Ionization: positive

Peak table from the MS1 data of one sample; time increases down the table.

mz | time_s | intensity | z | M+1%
727.462 | 916 | 1.1e2 | - | -
879.550 | 916 | 1.1e2 | 1 | 61
731.400 | 916 | 1.1e2 | - | -
719.426 | 916 | 1.0e2 | - | -
626.271 | 916 | 9.8e1 | - | -
751.385 | 916 | 9.5e1 | - | -
695.359 | 916 | 8.7e1 | - | -
772.482 | 916 | 7.4e1 | - | -
649.397 | 916 | 7.0e1 | - | -
497.310 | 916 | 5.3e1 | - | -
884.979 | 916 | 4.7e1 | - | -
868.388 | 916 | 4.5e1 | - | -
1179.173 | 916 | 4.4e1 | 1 | 84
483.344 | 916 | 4.1e1 | - | -
419.194 | 916 | 3.8e1 | - | -
881.439 | 916 | 3.7e1 | - | -
1170.673 | 916 | 3.5e1 | 2 | 74
798.938 | 916 | 1.3e2 | 1 | 65
541.382 | 916 | 1.1e2 | 1 | 43
724.418 | 916 | 1.1e2 | - | -
335.255 | 916 | 1.1e2 | - | -
699.414 | 916 | 8.3e1 | - | -
690.392 | 916 | 8.3e1 | - | -
543.366 | 916 | 7.7e1 | - | -
864.571 | 916 | 7.6e1 | - | -
749.391 | 916 | 7.5e1 | 2 | 62
732.382 | 916 | 6.0e1 | 1 | 64
739.344 | 916 | 6.0e1 | - | -
693.418 | 916 | 5.0e1 | - | -
349.127 | 916 | 4.9e1 | - | -
704.461 | 916 | 4.6e1 | - | -
483.257 | 916 | 4.5e1 | - | -
756.403 | 916 | 4.0e1 | - | -
634.413 | 916 | 3.9e1 | - | -
1188.689 | 916 | 3.3e1 | - | -
632.387 | 916 | 3.3e1 | - | -
517.370 | 917 | 1.2e2 | - | -
887.384 | 917 | 1.2e2 | 1 | 47
790.936 | 917 | 1.1e2 | - | -
809.439 | 917 | 9.3e1 | - | -
349.235 | 917 | 6.7e1 | - | -
675.263 | 917 | 6.7e1 | - | -
750.412 | 917 | 6.5e1 | - | -
766.472 | 917 | 6.3e1 | - | -
760.440 | 917 | 5.3e1 | - | -
597.421 | 917 | 5.1e1 | - | -
435.277 | 917 | 5.0e1 | - | -
383.253 | 917 | 4.7e1 | - | -
241.140 | 917 | 3.8e1 | - | -
715.210 | 917 | 3.7e1 | - | -
659.267 | 917 | 9.8e1 | 1 | 57
475.303 | 917 | 9.5e1 | - | -
571.457 | 917 | 8.8e1 | 1 | 52
848.537 | 917 | 7.1e1 | - | -
700.425 | 917 | 6.5e1 | - | -
672.405 | 917 | 6.4e1 | - | -
270.276 | 917 | 4.7e1 | - | -
729.381 | 918 | 1.2e2 | - | -
809.420 | 918 | 9.5e1 | - | -
883.496 | 918 | 7.7e1 | - | -
627.277 | 918 | 6.8e1 | - | -
678.368 | 918 | 5.4e1 | - | -
637.357 | 918 | 5.2e1 | - | -
693.406 | 918 | 5.1e1 | - | -
721.368 | 918 | 4.9e1 | - | -
647.410 | 918 | 4.7e1 | - | -
1579.953 | 918 | 4.5e1 | - | -
785.965 | 918 | 4.3e1 | - | -
689.269 | 918 | 3.9e1 | - | -
711.346 | 918 | 1.0e2 | - | -
737.362 | 918 | 7.6e1 | - | -
418.200 | 918 | 7.2e1 | - | -
769.388 | 918 | 7.2e1 | - | -
660.417 | 918 | 6.9e1 | - | -
610.275 | 918 | 6.2e1 | - | -
777.445 | 918 | 6.1e1 | - | -
140.986 | 918 | 5.5e1 | - | -
692.433 | 918 | 3.7e1 | - | -
317.206 | 918 | 3.3e1 | - | -
730.419 | 919 | 1.2e2 | - | -
611.281 | 919 | 9.6e1 | - | -
661.404 | 919 | 5.2e1 | - | -
607.268 | 920 | 1.2e2 | - | -
728.478 | 920 | 1.2e2 | - | -
1006.574 | 920 | 9.0e1 | - | -
788.481 | 920 | 7.4e1 | - | -
640.267 | 920 | 7.0e1 | - | -
805.953 | 920 | 3.4e1 | - | -
727.472 | 920 | 1.2e2 | - | -
658.250 | 920 | 5.8e1 | - | -
612.275 | 920 | 4.8e1 | - | -
881.566 | 920 | 3.7e1 | - | -
477.315 | 921 | 3.6e1 | - | -
402.197 | 921 | 4.4e1 | - | -
139.988 | 921 | 4.3e1 | - | -
1007.580 | 921 | 4.2e1 | - | -
665.391 | 921 | 3.9e1 | - | -
692.421 | 921 | 3.8e1 | - | -
598.415 | 921 | 3.7e1 | - | -
499.337 | 921 | 3.5e1 | - | -
899.406 | 922 | 6.4e1 | - | -
597.415 | 922 | 5.7e1 | - | -
587.400 | 922 | 5.0e1 | - | -
845.481 | 922 | 4.6e1 | - | -
871.396 | 922 | 4.4e1 | - | -
878.538 | 922 | 3.9e1 | - | -
615.431 | 922 | 1.2e2 | - | -
1000.613 | 922 | 9.0e1 | - | -
381.253 | 922 | 8.0e1 | - | -
705.408 | 922 | 7.5e1 | - | -
401.200 | 922 | 7.4e1 | 2 | 48
182.959 | 922 | 6.3e1 | - | -
806.950 | 922 | 5.9e1 | 1 | 57
900.426 | 922 | 4.3e1 | - | -
895.433 | 922 | 4.1e1 | - | -
822.968 | 922 | 3.3e1 | - | -
425.206 | 923 | 1.2e2 | - | -
854.560 | 923 | 1.1e2 | 1 | 46
307.224 | 923 | 1.0e2 | 1 | 29
821.467 | 923 | 9.8e1 | 2 | 55
381.154 | 923 | 9.8e1 | 1 | 27
807.465 | 923 | 8.5e1 | - | -
738.425 | 923 | 8.3e1 | - | -
877.556 | 923 | 6.6e1 | - | -
782.534 | 923 | 6.2e1 | - | -
901.403 | 923 | 6.1e1 | - | -
426.208 | 923 | 6.1e1 | 2 | 60
880.562 | 923 | 5.7e1 | - | -
616.425 | 923 | 5.7e1 | - | -
760.427 | 923 | 5.1e1 | - | -
821.954 | 923 | 4.5e1 | - | -
697.374 | 923 | 4.5e1 | - | -
872.543 | 923 | 4.4e1 | - | -
854.549 | 923 | 9.9e1 | - | -
836.545 | 923 | 8.0e1 | - | -
843.458 | 923 | 7.9e1 | - | -
788.495 | 923 | 7.3e1 | - | -
539.370 | 923 | 4.4e1 | - | -
849.426 | 923 | 4.3e1 | 1 | 69
547.364 | 923 | 4.0e1 | - | -
850.567 | 923 | 3.5e1 | - | -
715.195 | 923 | 3.4e1 | 1 | 65
709.377 | 924 | 1.2e2 | - | -
631.450 | 924 | 1.0e2 | 1 | 48
381.259 | 924 | 7.6e1 | - | -
842.419 | 924 | 5.4e1 | - | -
852.545 | 924 | 3.9e1 | - | -
858.433 | 924 | 3.4e1 | - | -
995.354 | 924 | 3.3e1 | - | -
759.419 | 924 | 1.1e2 | - | -
819.482 | 924 | 1.1e2 | - | -
830.507 | 924 | 8.0e1 | - | -
425.711 | 924 | 5.9e1 | - | -
704.420 | 924 | 5.7e1 | - | -
143.961 | 925 | 5.8e1 | - | -
228.197 | 925 | 3.6e1 | - | -
748.466 | 925 | 3.3e1 | - | -
710.387 | 925 | 6.0e1 | - | -
739.412 | 925 | 5.3e1 | - | -
980.595 | 925 | 4.5e1 | - | -
640.283 | 925 | 3.3e1 | - | -
625.441 | 926 | 1.0e2 | - | -
256.259 | 926 | 3.6e1 | - | -
184.985 | 926 | 5.7e1 | - | -
867.387 | 926 | 4.6e1 | - | -
869.384 | 926 | 4.1e1 | - | -
240.264 | 926 | 3.5e1 | - | -
861.537 | 927 | 8.8e1 | - | -
543.401 | 927 | 7.7e1 | - | -
766.499 | 927 | 4.2e1 | - | -
409.202 | 927 | 3.7e1 | - | -
706.411 | 927 | 3.7e1 | - | -
762.471 | 927 | 1.1e2 | 1 | 44
807.521 | 927 | 7.4e1 | - | -
677.356 | 927 | 6.8e1 | - | -
758.428 | 927 | 5.8e1 | - | -
391.279 | 927 | 4.3e1 | - | -
757.412 | 928 | 1.2e2 | - | -
746.456 | 928 | 1.1e2 | - | -
752.468 | 928 | 9.4e1 | - | -
711.360 | 928 | 7.0e1 | - | -
781.500 | 928 | 6.6e1 | - | -
767.488 | 928 | 6.1e1 | - | -
639.272 | 928 | 5.5e1 | - | -
146.981 | 928 | 3.3e1 | - | -
794.541 | 928 | 9.7e1 | - | -
717.388 | 928 | 9.1e1 | - | -
792.508 | 928 | 8.2e1 | - | -
747.469 | 928 | 7.4e1 | - | -
830.526 | 928 | 6.0e1 | - | -
561.408 | 928 | 5.3e1 | 1 | 50
245.879 | 928 | 4.5e1 | - | -
256.262 | 928 | 3.3e1 | - | -
991.559 | 928 | 3.3e1 | 1 | 62
672.410 | 929 | 5.0e1 | 1 | 67
723.445 | 929 | 3.3e1 | - | -
544.396 | 929 | 3.3e1 | - | -
243.882 | 930 | 9.7e1 | - | -
483.252 | 930 | 5.0e1 | - | -
808.549 | 930 | 4.5e1 | - | -
404.221 | 930 | 4.4e1 | - | -
804.504 | 930 | 1.1e2 | 1 | 68
143.959 | 930 | 6.8e1 | - | -
821.496 | 931 | 1.1e2 | - | -
747.460 | 931 | 8.1e1 | - | -
702.470 | 931 | 4.2e1 | - | -
961.561 | 931 | 3.4e1 | - | -
821.503 | 931 | 9.4e1 | - | -
182.962 | 931 | 6.1e1 | - | -
501.359 | 931 | 4.5e1 | 1 | 47
993.570 | 931 | 3.7e1 | 1 | 81
608.293 | 931 | 3.7e1 | - | -
594.273 | 931 | 3.4e1 | - | -
139.989 | 931 | 3.3e1 | - | -
673.428 | 932 | 3.4e1 | - | -
650.419 | 932 | 6.1e1 | - | -
663.379 | 932 | 5.5e1 | - | -
693.409 | 933 | 3.7e1 | - | -
643.255 | 933 | 3.4e1 | - | -
779.533 | 933 | 1.2e2 | - | -
316.200 | 933 | 8.0e1 | - | -
813.548 | 933 | 5.7e1 | - | -
667.410 | 933 | 5.6e1 | 1 | 35
776.501 | 933 | 5.2e1 | - | -
707.431 | 933 | 5.1e1 | - | -
782.562 | 933 | 4.9e1 | - | -
967.556 | 933 | 4.7e1 | - | -
574.378 | 933 | 4.7e1 | - | -
591.487 | 933 | 4.5e1 | - | -
648.404 | 933 | 4.0e1 | - | -
846.475 | 933 | 3.6e1 | - | -
267.155 | 933 | 3.5e1 | - | -
229.141 | 933 | 3.4e1 | - | -
318.209 | 934 | 5.4e1 | - | -
452.289 | 934 | 5.1e1 | - | -
520.348 | 934 | 4.9e1 | - | -
354.334 | 934 | 4.8e1 | - | -
436.295 | 934 | 4.3e1 | - | -
697.378 | 934 | 3.8e1 | - | -
651.420 | 934 | 3.8e1 | - | -
649.404 | 934 | 1.3e2 | - | -
770.542 | 934 | 9.9e1 | - | -
399.251 | 934 | 9.3e1 | - | -
632.399 | 934 | 6.7e1 | - | -
291.193 | 934 | 6.3e1 | - | -
415.246 | 934 | 5.2e1 | 1 | 43
382.245 | 934 | 5.0e1 | - | -
653.263 | 934 | 4.7e1 | - | -
575.397 | 934 | 4.7e1 | - | -
315.191 | 934 | 4.6e1 | - | -
333.201 | 934 | 4.4e1 | - | -
469.289 | 934 | 4.1e1 | - | -
605.462 | 934 | 4.0e1 | - | -
381.236 | 935 | 9.6e1 | - | -
451.280 | 935 | 9.3e1 | - | -
343.223 | 935 | 6.8e1 | - | -
585.442 | 935 | 6.5e1 | - | -
587.453 | 935 | 5.8e1 | - | -
434.276 | 935 | 4.5e1 | - | -
311.253 | 935 | 4.2e1 | - | -
723.460 | 935 | 3.8e1 | - | -
817.501 | 935 | 1.2e2 | - | -
474.310 | 935 | 1.2e2 | 1 | 36
571.467 | 935 | 9.2e1 | - | -
603.444 | 935 | 5.6e1 | - | -
838.568 | 935 | 5.6e1 | - | -
807.491 | 935 | 4.7e1 | - | -
497.293 | 935 | 4.4e1 | - | -
519.368 | 935 | 4.3e1 | - | -
688.429 | 935 | 4.2e1 | - | -
245.880 | 935 | 3.7e1 | - | -
814.558 | 935 | 3.4e1 | - | -
634.414 | 936 | 1.0e2 | 1 | 42
824.542 | 936 | 7.5e1 | 1 | 42
520.357 | 936 | 5.2e1 | - | -
467.276 | 936 | 4.2e1 | - | -
338.336 | 936 | 3.6e1 | - | -
845.491 | 936 | 3.6e1 | - | -
651.407 | 936 | 3.5e1 | - | -
634.420 | 936 | 1.0e2 | 1 | 42
831.485 | 936 | 1.0e2 | - | -
619.423 | 936 | 7.8e1 | - | -
848.522 | 936 | 5.3e1 | - | -
777.523 | 936 | 3.3e1 | - | -
672.417 | 937 | 7.1e1 | - | -
433.288 | 937 | 5.3e1 | - | -
343.227 | 937 | 4.6e1 | - | -
417.233 | 937 | 4.6e1 | - | -
744.444 | 937 | 3.8e1 | - | -
221.153 | 937 | 3.7e1 | - | -
836.547 | 937 | 5.7e1 | - | -
391.276 | 937 | 4.2e1 | - | -
591.482 | 937 | 4.1e1 | - | -
951.570 | 937 | 3.7e1 | - | -
851.545 | 938 | 3.4e1 | - | -
417.226 | 938 | 4.3e1 | - | -
780.522 | 939 | 8.7e1 | - | -
784.481 | 939 | 7.6e1 | - | -
725.403 | 939 | 7.1e1 | - | -
781.507 | 939 | 5.5e1 | - | -
625.432 | 939 | 5.5e1 | - | -
807.503 | 939 | 5.0e1 | - | -
723.341 | 939 | 1.1e2 | - | -
783.459 | 939 | 8.7e1 | - | -
685.261 | 939 | 7.1e1 | - | -
335.257 | 939 | 6.1e1 | - | -
337.270 | 939 | 5.9e1 | - | -
748.474 | 939 | 3.9e1 | - | -
964.618 | 939 | 3.8e1 | - | -
188.959 | 939 | 3.7e1 | - | -
515.365 | 940 | 7.8e1 | - | -
718.428 | 940 | 6.9e1 | 1 | 71
980.612 | 940 | 6.8e1 | 1 | 64
729.363 | 940 | 6.1e1 | - | -
831.508 | 940 | 6.0e1 | - | -
777.440 | 940 | 5.5e1 | - | -
597.481 | 940 | 5.2e1 | 1 | 54
712.444 | 940 | 5.0e1 | - | -
889.414 | 940 | 3.9e1 | - | -
529.382 | 940 | 3.8e1 | - | -
735.389 | 940 | 1.1e2 | - | -
731.430 | 940 | 1.0e2 | - | -
847.518 | 940 | 9.7e1 | - | -
763.491 | 940 | 9.4e1 | - | -
797.541 | 940 | 9.3e1 | - | -
647.408 | 940 | 8.0e1 | 1 | 56
722.455 | 940 | 4.4e1 | - | -
712.462 | 940 | 4.3e1 | - | -
410.198 | 940 | 4.1e1 | - | -
721.414 | 940 | 3.7e1 | - | -
885.438 | 940 | 3.5e1 | - | -
849.521 | 940 | 3.4e1 | - | -
545.394 | 940 | 3.4e1 | - | -
907.501 | 940 | 3.3e1 | - | -
727.452 | 941 | 9.2e1 | - | -
842.555 | 941 | 8.5e1 | 1 | 69
730.441 | 941 | 8.2e1 | - | -
810.525 | 941 | 6.3e1 | - | -
762.483 | 941 | 3.9e1 | - | -
543.392 | 941 | 3.5e1 | - | -
665.402 | 941 | 8.7e1 | - | -
531.395 | 941 | 7.5e1 | 1 | 38
728.468 | 941 | 6.4e1 | - | -
602.439 | 941 | 6.1e1 | - | -
703.285 | 941 | 5.4e1 | 1 | 42
489.353 | 941 | 4.8e1 | - | -
881.556 | 941 | 4.3e1 | - | -
667.279 | 941 | 4.2e1 | - | -
338.337 | 941 | 4.1e1 | - | -
717.269 | 941 | 3.9e1 | - | -
969.574 | 942 | 8.1e1 | - | -
623.373 | 942 | 4.9e1 | - | -
701.276 | 942 | 3.5e1 | - | -
802.492 | 942 | 1.1e2 | - | -
822.505 | 942 | 8.8e1 | - | -
732.423 | 942 | 5.8e1 | - | -
672.286 | 942 | 5.0e1 | - | -
491.367 | 942 | 4.7e1 | - | -
816.516 | 943 | 1.2e2 | 1 | 57
726.448 | 943 | 5.7e1 | - | -
687.264 | 943 | 4.7e1 | - | -
691.275 | 943 | 4.5e1 | - | -
816.529 | 943 | 1.2e2 | - | -
691.265 | 943 | 5.3e1 | - | -
571.448 | 943 | 4.1e1 | - | -
659.246 | 944 | 7.1e1 | 1 | 44
653.261 | 944 | 5.7e1 | - | -
715.194 | 944 | 3.8e1 | - | -
672.274 | 944 | 4.9e1 | - | -
651.283 | 945 | 5.4e1 | - | -
613.476 | 945 | 7.8e1 | - | -
970.585 | 945 | 6.2e1 | - | -
977.582 | 945 | 5.4e1 | 1 | 62
391.277 | 945 | 4.5e1 | - | -
383.249 | 945 | 3.5e1 | - | -
782.543 | 946 | 6.6e1 | - | -
975.557 | 946 | 5.7e1 | 1 | 67
770.501 | 946 | 4.6e1 | - | -
780.517 | 946 | 1.1e2 | 1 | 55
655.273 | 946 | 5.7e1 | - | -
835.519 | 946 | 3.9e1 | - | -
747.498 | 947 | 1.2e2 | 1 | 56
293.247 | 947 | 8.4e1 | 1 | 28
985.563 | 947 | 6.2e1 | - | -
964.604 | 947 | 4.2e1 | - | -
714.455 | 947 | 3.3e1 | - | -
578.271 | 947 | 6.3e1 | - | -
653.270 | 947 | 5.4e1 | - | -
834.532 | 948 | 6.8e1 | - | -
775.534 | 948 | 3.9e1 | - | -
688.411 | 948 | 3.4e1 | - | -
760.433 | 948 | 6.5e1 | - | -
577.278 | 949 | 8.6e1 | - | -
515.364 | 949 | 8.2e1 | - | -
725.401 | 949 | 7.2e1 | - | -
728.443 | 949 | 5.8e1 | - | -
614.469 | 949 | 5.3e1 | - | -
182.961 | 949 | 3.5e1 | - | -
641.280 | 949 | 3.3e1 | - | -
797.424 | 949 | 1.3e2 | - | -
